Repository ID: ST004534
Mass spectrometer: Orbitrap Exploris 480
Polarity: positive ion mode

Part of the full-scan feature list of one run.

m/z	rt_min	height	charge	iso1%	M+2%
331.321	0.11	2.6e4	-	-	-
315.986	0.13	2.6e4	-	-	-
329.910	0.14	2.9e4	-	-	-
301.117	0.15	5.5e4	-	-	-
302.912	0.15	3.3e4	-	-	-
305.115	0.15	2.7e4	-	-	-
346.285	0.15	2.5e4	-	-	-
347.363	0.17	2.7e4	-	-	-
338.369	0.19	5.7e4	-	-	-
395.315	0.22	1.1e5	-	-	-
387.214	0.22	9.7e4	-	-	-
393.373	0.22	9.5e4	-	-	-
360.150	0.22	7.9e4	-	-	-
384.808	0.22	7.8e4	-	-	-
387.235	0.22	6.8e4	-	-	-
394.212	0.22	6.8e4	-	-	-
373.120	0.22	5.5e4	-	-	-
371.182	0.22	4.0e4	-	-	-
383.290	0.22	3.7e4	-	-	-
364.932	0.23	7.5e4	-	-	-
389.047	0.23	7.4e4	-	-	-
371.278	0.23	6.9e4	-	-	-
366.282	0.23	5.5e4	-	-	-
396.344	0.23	4.5e4	-	-	-
399.191	0.23	4.5e4	-	-	-
355.224	0.23	4.0e4	-	-	-
388.392	0.25	1.0e5	-	-	-
394.192	0.25	9.1e4	-	-	-
366.160	0.25	8.4e4	-	-	-
395.168	0.25	6.1e4	-	-	-
387.301	0.25	5.8e4	-	-	-
376.793	0.25	5.5e4	-	-	-
394.702	0.25	5.2e4	-	-	-
378.730	0.25	5.2e4	-	-	-
359.352	0.25	4.4e4	-	-	-
371.081	0.25	4.3e4	-	-	-
393.152	0.25	3.5e4	-	-	-
362.241	0.26	1.1e5	-	-	-
391.341	0.26	1.1e5	-	-	-
364.221	0.26	9.6e4	-	-	-
361.961	0.26	9.5e4	-	-	-
352.258	0.26	7.2e4	-	-	-
365.207	0.26	5.8e4	-	-	-
392.851	0.26	5.8e4	-	-	-
395.293	0.26	5.7e4	-	-	-
398.751	0.26	5.0e4	-	-	-
390.275	0.26	4.6e4	-	-	-
358.260	0.26	4.4e4	-	-	-
372.320	0.26	4.1e4	-	-	-
382.082	0.26	3.9e4	-	-	-
396.755	0.26	3.8e4	-	-	-
358.153	0.26	3.7e4	-	-	-
386.161	0.26	3.6e4	-	-	-
365.861	0.26	3.2e4	-	-	-
382.203	0.27	1.1e5	-	-	-
383.144	0.27	1.1e5	-	-	-
386.689	0.27	1.0e5	-	-	-
381.262	0.27	9.8e4	-	-	-
367.186	0.27	9.3e4	-	-	-
351.326	0.27	8.9e4	-	-	-
367.377	0.27	8.4e4	-	-	-
370.831	0.27	8.1e4	-	-	-
368.949	0.27	7.9e4	-	-	-
373.350	0.27	7.7e4	-	-	-
353.172	0.27	7.6e4	-	-	-
393.169	0.27	7.6e4	-	-	-
379.151	0.27	7.4e4	-	-	-
395.256	0.27	7.3e4	-	-	-
352.183	0.27	6.9e4	-	-	-
366.925	0.27	6.8e4	-	-	-
350.950	0.27	6.7e4	-	-	-
354.198	0.27	5.6e4	-	-	-
390.171	0.27	5.4e4	-	-	-
354.409	0.27	4.7e4	-	-	-
359.000	0.27	4.6e4	3	88	-
352.885	0.27	4.4e4	-	-	-
388.688	0.27	4.3e4	-	-	-
369.276	0.27	4.3e4	-	-	-
366.961	0.27	4.2e4	-	-	-
384.770	0.27	4.2e4	-	-	-
388.906	0.27	4.1e4	-	-	-
397.198	0.27	3.7e4	-	-	-
377.934	0.27	3.5e4	-	-	-
353.050	0.27	3.4e4	-	-	-
398.361	0.28	9.1e4	-	-	-
368.719	0.28	8.9e4	-	-	-
371.292	0.28	8.7e4	-	-	-
389.358	0.28	8.0e4	-	-	-
360.238	0.28	8.0e4	-	-	-
350.203	0.28	5.8e4	-	-	-
356.314	0.28	5.7e4	-	-	-
363.962	0.28	4.9e4	-	-	-
356.969	0.28	4.7e4	-	-	-
359.018	0.28	4.5e4	-	-	-
364.357	0.28	4.1e4	-	-	-
375.142	0.28	3.7e4	-	-	-
392.374	0.28	3.5e4	-	-	-
387.362	0.28	3.1e4	-	-	-
361.310	0.29	9.8e4	-	-	-
378.198	0.29	9.3e4	-	-	-
357.188	0.29	8.4e4	-	-	-
388.200	0.29	7.9e4	-	-	-
364.313	0.29	6.6e4	-	-	-
358.842	0.29	5.2e4	-	-	-
358.963	0.29	4.9e4	-	-	-
356.389	0.29	4.4e4	-	-	-
366.322	0.29	4.3e4	-	-	-
360.112	0.29	4.0e4	-	-	-
365.017	0.29	3.6e4	-	-	-
378.910	0.29	3.5e4	-	-	-
367.152	0.30	1.0e5	-	-	-
387.909	0.30	1.0e5	-	-	-
385.235	0.30	8.9e4	-	-	-
357.203	0.30	8.4e4	-	-	-
355.131	0.30	7.2e4	-	-	-
380.351	0.30	7.2e4	-	-	-
397.173	0.30	6.8e4	-	-	-
369.109	0.30	5.7e4	-	-	-
359.030	0.30	4.0e4	-	-	-
390.217	0.30	3.8e4	-	-	-
389.377	0.30	3.8e4	-	-	-
375.934	0.30	3.8e4	-	-	-
370.948	0.30	3.6e4	-	-	-
380.865	0.30	3.0e4	-	-	-
365.174	0.32	1.1e5	-	-	-
380.696	0.32	1.1e5	-	-	-
387.325	0.32	1.0e5	-	-	-
398.667	0.32	1.0e5	-	-	-
378.931	0.32	9.4e4	-	-	-
394.327	0.32	9.1e4	-	-	-
397.309	0.32	8.8e4	-	-	-
356.155	0.32	6.9e4	-	-	-
382.950	0.32	6.5e4	-	-	-
382.367	0.32	6.3e4	-	-	-
392.213	0.32	6.3e4	-	-	-
396.259	0.32	6.2e4	-	-	-
388.280	0.32	6.2e4	-	-	-
382.231	0.32	5.1e4	-	-	-
380.786	0.32	4.9e4	-	-	-
396.456	0.32	4.7e4	-	-	-
357.355	0.32	4.1e4	-	-	-
364.342	0.32	3.6e4	-	-	-
366.951	0.32	2.9e4	-	-	-
367.320	0.33	1.1e5	-	-	-
371.204	0.33	9.6e4	-	-	-
362.203	0.33	8.6e4	-	-	-
359.293	0.33	7.9e4	-	-	-
357.225	0.33	6.4e4	-	-	-
352.218	0.33	6.3e4	-	-	-
364.724	0.33	6.1e4	-	-	-
399.359	0.33	6.1e4	-	-	-
379.299	0.33	6.0e4	-	-	-
387.287	0.33	5.5e4	-	-	-
382.404	0.33	5.5e4	-	-	-
367.299	0.33	5.3e4	-	-	-
364.294	0.33	4.5e4	-	-	-
398.436	0.33	4.4e4	-	-	-
373.097	0.33	4.2e4	-	-	-
384.950	0.33	4.0e4	-	-	-
374.327	0.33	4.0e4	-	-	-
370.715	0.33	4.0e4	-	-	-
376.000	0.33	3.9e4	-	-	-
388.219	0.33	3.7e4	-	-	-
358.144	0.33	3.5e4	-	-	-
363.864	0.33	3.3e4	-	-	-
373.308	0.34	1.0e5	-	-	-
396.419	0.34	1.0e5	-	-	-
377.173	0.34	9.5e4	-	-	-
382.337	0.34	9.0e4	-	-	-
353.322	0.34	9.0e4	-	-	-
351.140	0.34	4.4e4	-	-	-
364.161	0.34	4.0e4	-	-	-
396.310	0.34	4.0e4	-	-	-
390.358	0.34	4.0e4	-	-	-
373.162	0.34	3.9e4	-	-	-
389.971	0.34	3.7e4	-	-	-
394.351	0.34	3.6e4	-	-	-
351.361	0.34	3.0e4	-	-	-
366.721	0.35	1.1e5	2	50	-
367.355	0.35	9.4e4	-	-	-
353.209	0.35	9.2e4	-	-	-
384.362	0.35	9.1e4	-	-	-
365.319	0.35	8.5e4	-	-	-
393.240	0.35	8.4e4	-	-	-
399.271	0.35	7.9e4	-	-	-
378.234	0.35	7.4e4	-	-	-
354.373	0.35	6.1e4	-	-	-
373.183	0.35	6.0e4	-	-	-
386.241	0.35	5.9e4	-	-	-
350.939	0.35	5.9e4	-	-	-
381.273	0.35	5.8e4	-	-	-
395.351	0.35	5.7e4	-	-	-
374.241	0.35	5.1e4	-	-	-
367.979	0.35	4.9e4	-	-	-
364.282	0.35	4.5e4	-	-	-
386.806	0.35	4.5e4	-	-	-
350.868	0.35	3.4e4	-	-	-
427.229	0.40	2.4e4	-	-	-
402.881	0.40	1.3e4	-	-	-
427.068	0.40	1.2e4	-	-	-
434.296	0.40	1.2e4	-	-	-
441.318	0.40	1.0e4	-	-	-
423.288	0.40	9.0e3	-	-	-
448.849	0.40	7.4e3	-	-	-
419.292	0.40	7.3e3	-	-	-
416.251	0.40	7.0e3	-	-	-
445.853	0.40	6.7e3	-	-	-
424.310	0.40	6.4e3	-	-	-
442.650	0.40	6.2e3	-	-	-
424.451	0.40	5.8e3	-	-	-
417.407	0.40	5.5e3	-	-	-
414.307	0.41	1.1e4	-	-	-
432.941	0.41	1.0e4	-	-	-
431.204	0.41	7.6e3	-	-	-
412.339	0.41	7.4e3	-	-	-
433.345	0.41	6.4e3	-	-	-
443.313	0.41	6.2e3	-	-	-
404.992	0.41	5.4e3	-	-	-
440.338	0.41	4.9e3	-	-	-
421.271	0.41	4.3e3	-	-	-
403.154	0.41	4.1e3	-	-	-
447.170	0.42	8.7e3	-	-	-
404.213	0.44	7.5e3	-	-	-
422.683	0.45	5.5e3	-	-	-
416.325	0.46	9.3e3	-	-	-
427.318	0.46	9.3e3	-	-	-
402.896	0.46	4.8e3	-	-	-
433.276	0.47	3.4e4	-	-	-
404.276	0.47	1.6e4	-	-	-
408.910	0.47	6.8e3	-	-	-
406.943	0.47	5.8e3	-	-	-
438.378	0.47	5.3e3	-	-	-
405.006	0.48	2.6e4	-	-	-
413.228	0.48	2.5e4	-	-	-
444.674	0.48	1.2e4	-	-	-
413.285	0.48	9.6e3	-	-	-
426.677	0.48	9.5e3	-	-	-
447.255	0.48	9.2e3	-	-	-
409.345	0.48	9.1e3	-	-	-
408.825	0.48	8.4e3	-	-	-
402.663	0.48	7.7e3	-	-	-
425.061	0.48	5.6e3	-	-	-
428.213	0.48	5.4e3	-	-	-
420.228	0.48	4.7e3	-	-	-
408.208	0.49	4.2e4	-	-	-
448.347	0.49	2.9e4	-	-	-
400.311	0.49	2.4e4	-	-	-
408.960	0.49	2.0e4	-	-	-
434.008	0.49	1.1e4	-	-	-
445.256	0.49	9.7e3	-	-	-
416.374	0.49	9.3e3	-	-	-
448.296	0.49	8.3e3	-	-	-
438.323	0.49	4.1e3	-	-	-
430.322	0.51	1.1e5	1	14	-
419.261	0.51	7.2e4	1	18	-
407.224	0.51	6.7e4	1	16	-
443.333	0.51	4.5e4	1	23	-
401.251	0.51	2.7e4	1	19	-
431.241	0.51	2.7e4	-	-	-
423.308	0.51	2.3e4	-	-	-
415.303	0.51	1.9e4	-	-	-
437.287	0.51	1.8e4	-	-	-
416.286	0.51	1.7e4	-	-	-
435.199	0.51	1.4e4	-	-	-
431.261	0.51	1.2e4	-	-	-
411.211	0.51	1.2e4	-	-	-
428.790	0.51	1.1e4	-	-	-
414.875	0.51	1.0e4	-	-	-
438.503	0.51	9.4e3	-	-	-
445.313	0.51	9.2e3	-	-	-
426.140	0.51	8.7e3	-	-	-
402.292	0.51	8.4e3	-	-	-
436.238	0.51	8.3e3	-	-	-
407.845	0.51	8.3e3	-	-	-
427.157	0.51	8.2e3	-	-	-
446.369	0.51	8.1e3	-	-	-
429.041	0.51	7.9e3	-	-	-
426.467	0.51	7.8e3	-	-	-
422.889	0.51	7.6e3	-	-	-
405.849	0.51	7.6e3	-	-	-
440.770	0.51	6.8e3	-	-	-
418.663	0.51	6.7e3	-	-	-
444.763	0.51	5.1e3	3	130	-
436.219	0.51	4.8e3	-	-	-
440.204	0.51	4.6e3	-	-	-
421.220	0.52	1.1e5	1	22	11
409.231	0.52	7.8e4	1	22	-
430.391	0.52	6.2e4	-	-	-
445.293	0.52	6.1e4	-	-	-
411.247	0.52	5.9e4	1	21	-
435.254	0.52	5.7e4	1	22	-
430.697	0.52	5.5e4	-	-	-
405.188	0.52	5.2e4	-	-	-
437.214	0.52	3.9e4	-	-	-
401.214	0.52	3.5e4	-	-	-
408.308	0.52	2.8e4	-	-	-
417.245	0.52	2.6e4	1	18	-
447.360	0.52	2.1e4	-	-	-
441.372	0.52	2.0e4	-	-	-
417.282	0.52	1.9e4	-	-	-
415.283	0.52	1.8e4	-	-	-
410.166	0.52	1.8e4	-	-	-
408.680	0.52	1.6e4	-	-	-
417.129	0.52	1.6e4	-	-	-
414.340	0.52	1.5e4	-	-	-
421.183	0.52	1.5e4	-	-	-
421.367	0.52	1.5e4	-	-	-
432.353	0.52	1.4e4	-	-	-
424.796	0.52	1.2e4	-	-	-
424.680	0.52	1.2e4	-	-	-
443.224	0.52	1.0e4	-	-	-
413.111	0.52	9.5e3	-	-	-
441.209	0.52	9.2e3	-	-	-
415.434	0.52	9.2e3	-	-	-
422.772	0.52	8.5e3	-	-	-
426.408	0.52	8.3e3	-	-	-
416.872	0.52	8.1e3	-	-	-
442.767	0.52	8.1e3	-	-	-
418.988	0.52	7.9e3	-	-	-
414.949	0.52	6.3e3	-	-	-
446.405	0.52	6.2e3	-	-	-
440.358	0.52	6.2e3	-	-	-
428.356	0.52	5.5e3	-	-	-
400.291	0.52	5.1e3	-	-	-
404.177	0.52	4.9e3	-	-	-
433.202	0.52	4.5e3	-	-	-
479.234	0.58	2.6e4	-	-	-
466.268	0.58	1.6e4	1	49	-
484.384	0.58	1.5e4	-	-	-
464.291	0.58	1.3e4	-	-	-
461.304	0.58	1.3e4	-	-	-
497.896	0.58	1.3e4	-	-	-
463.900	0.58	1.0e4	-	-	-
475.321	0.58	8.3e3	-	-	-
476.269	0.58	6.6e3	-	-	-
471.217	0.58	6.6e3	-	-	-
459.234	0.59	2.2e4	-	-	-
477.264	0.59	1.3e4	-	-	-
494.352	0.59	1.1e4	-	-	-
454.319	0.59	1.1e4	-	-	-
483.417	0.59	8.4e3	-	-	-
455.188	0.60	2.7e4	-	-	-
458.331	0.60	2.5e4	-	-	-
499.375	0.60	2.2e4	-	-	-
479.446	0.60	2.0e4	-	-	-
460.385	0.60	1.8e4	-	-	-
471.272	0.60	1.5e4	-	-	-
455.207	0.60	1.4e4	-	-	-
471.366	0.61	4.1e4	1	38	-
453.298	0.61	3.7e4	-	-	-
460.647	0.61	2.0e4	-	-	-
468.947	0.61	2.0e4	-	-	-
461.233	0.61	1.7e4	-	-	-
495.326	0.61	1.5e4	-	-	-
461.341	0.61	1.5e4	-	-	-
450.810	0.61	1.4e4	-	-	-
490.962	0.61	1.3e4	-	-	-
485.323	0.61	1.1e4	-	-	-
471.163	0.61	1.0e4	-	-	-
478.988	0.61	1.0e4	-	-	-
452.412	0.61	9.8e3	-	-	-
467.225	0.63	5.5e4	1	24	-
463.449	0.63	5.3e4	-	-	-
462.363	0.63	4.9e4	-	-	-
463.413	0.63	3.4e4	-	-	-
491.367	0.63	2.6e4	1	28	-
457.240	0.63	2.5e4	-	-	-
474.270	0.63	2.2e4	-	-	-
492.955	0.63	1.6e4	-	-	-
487.339	0.63	1.4e4	-	-	-
478.937	0.63	1.3e4	-	-	-
458.403	0.63	1.2e4	-	-	-
468.371	0.63	1.1e4	-	-	-
468.334	0.63	9.8e3	-	-	-
480.846	0.63	8.6e3	-	-	-
471.897	0.63	8.6e3	-	-	-
474.462	0.63	7.3e3	-	-	-
465.265	0.64	7.4e4	-	-	-
491.233	0.64	5.2e4	1	24	-
463.319	0.64	5.0e4	-	-	-
463.230	0.64	4.5e4	1	35	-
493.348	0.64	3.2e4	-	-	-
475.267	0.64	2.7e4	-	-	-
487.110	0.64	2.6e4	1	29	-
467.443	0.64	2.4e4	-	-	-
472.685	0.64	2.2e4	-	-	-
464.340	0.64	2.2e4	-	-	-
475.231	0.64	2.0e4	-	-	-
469.349	0.64	2.0e4	1	47	-
461.494	0.64	1.9e4	-	-	-
472.257	0.64	1.7e4	-	-	-
471.853	0.64	1.6e4	-	-	-
466.395	0.64	1.6e4	-	-	-
457.146	0.64	1.5e4	-	-	-
450.326	0.64	1.4e4	-	-	-
488.233	0.64	1.4e4	-	-	-
453.486	0.64	1.4e4	-	-	-
492.338	0.64	1.3e4	-	-	-
496.572	0.64	1.3e4	-	-	-
451.170	0.64	1.2e4	-	-	-
